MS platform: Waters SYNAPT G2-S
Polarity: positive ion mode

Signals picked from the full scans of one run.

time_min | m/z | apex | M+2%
6.64 | 245.153 | 2.5e3 | -
6.64 | 347.183 | 1.4e3 | -
6.64 | 429.208 | 1.4e3 | -
6.64 | 463.192 | 1.3e3 | -
6.64 | 547.359 | 9.2e2 | -
6.72 | 379.245 | 4.3e3 | -
6.72 | 277.141 | 4.0e3 | -
6.72 | 271.169 | 3.9e3 | -
6.72 | 511.251 | 3.5e3 | -
6.72 | 483.219 | 3.3e3 | -
6.72 | 407.203 | 2.5e3 | -
6.72 | 130.050 | 2.4e3 | -
6.72 | 251.162 | 2.3e3 | -
6.72 | 231.138 | 2.1e3 | -
6.72 | 277.178 | 1.9e3 | -
6.72 | 175.148 | 1.8e3 | -
6.72 | 261.184 | 1.7e3 | -
6.72 | 193.122 | 1.7e3 | -
6.72 | 315.195 | 1.6e3 | -
6.72 | 563.353 | 1.4e3 | -
6.72 | 359.219 | 1.3e3 | -
6.72 | 123.081 | 1.3e3 | -
6.72 | 331.188 | 1.0e3 | -
6.72 | 319.226 | 9.7e2 | -
6.78 | 353.193 | 3.2e3 | -
6.78 | 321.167 | 2.5e3 | -
6.78 | 163.149 | 1.4e3 | -
6.86 | 257.226 | 4.4e3 | -
6.86 | 465.210 | 4.1e3 | -
6.86 | 309.204 | 3.2e3 | -
6.86 | 425.214 | 3.1e3 | -
6.86 | 349.198 | 2.6e3 | -
6.86 | 413.305 | 2.1e3 | -
6.86 | 537.265 | 2.0e3 | -
6.86 | 439.229 | 1.9e3 | -
6.86 | 509.235 | 1.8e3 | -
6.86 | 213.163 | 1.5e3 | -
6.86 | 273.184 | 1.4e3 | -
6.86 | 421.218 | 1.4e3 | -
6.86 | 307.153 | 1.3e3 | -
6.86 | 299.201 | 1.3e3 | -
6.86 | 231.174 | 1.0e3 | -
6.86 | 243.211 | 8.9e2 | -
6.92 | 523.251 | 1.7e3 | -
6.92 | 215.180 | 1.6e3 | -
6.92 | 375.214 | 1.6e3 | -
6.92 | 509.271 | 1.5e3 | -
6.92 | 533.235 | 1.4e3 | -
6.92 | 417.224 | 1.0e3 | -
6.92 | 545.343 | 9.2e2 | -
6.98 | 233.190 | 3.6e3 | -
6.98 | 273.221 | 3.4e3 | -
6.98 | 567.276 | 3.0e3 | -
7.06 | 377.229 | 2.5e3 | -
7.06 | 202.057 | 1.3e3 | -
7.06 | 453.245 | 6.9e2 | -
7.12 | 227.143 | 4.4e3 | -
7.12 | 413.266 | 3.4e3 | -
7.12 | 436.080 | 2.0e3 | -
7.21 | 314.127 | 4.5e3 | -
7.21 | 821.249 | 2.0e3 | -
7.21 | 260.095 | 1.7e3 | -
7.21 | 419.240 | 1.7e3 | -
7.21 | 467.224 | 1.2e3 | -
7.21 | 333.166 | 1.1e3 | -
7.21 | 481.239 | 1.1e3 | -
7.21 | 180.062 | 7.2e2 | -
7.27 | 393.138 | 2.7e3 | -
7.27 | 172.976 | 2.7e3 | -
7.27 | 471.251 | 1.9e3 | -
7.27 | 285.185 | 1.8e3 | -
7.27 | 439.089 | 1.5e3 | -
7.27 | 287.095 | 1.4e3 | -
7.27 | 443.105 | 1.3e3 | -
7.27 | 559.248 | 1.2e3 | -
7.27 | 515.295 | 1.0e3 | -
7.27 | 232.997 | 1.0e3 | -
7.27 | 221.190 | 9.5e2 | -
7.27 | 249.146 | 8.5e2 | -
7.27 | 481.151 | 8.0e2 | -
7.27 | 135.081 | 4.7e2 | -
7.35 | 495.256 | 2.6e3 | -
7.35 | 483.254 | 1.2e3 | -
7.35 | 493.240 | 7.5e2 | -
7.35 | 125.987 | 4.9e2 | -
7.41 | 203.179 | 3.6e3 | -
7.41 | 419.202 | 3.2e3 | -
7.41 | 519.257 | 2.4e3 | -
7.41 | 301.179 | 1.7e3 | -
7.41 | 144.993 | 5.0e2 | -
7.41 | 185.114 | 4.4e2 | -
7.41 | 175.111 | 3.9e2 | -
7.46 | 271.242 | 4.5e2 | -
7.46 | 457.275 | 3.9e2 | -
7.54 | 493.275 | 2.9e3 | -
7.54 | 449.250 | 2.6e3 | -
7.54 | 405.224 | 1.5e3 | -
7.54 | 245.078 | 1.4e3 | -
7.54 | 497.272 | 1.2e3 | -
7.54 | 421.184 | 4.4e2 | -
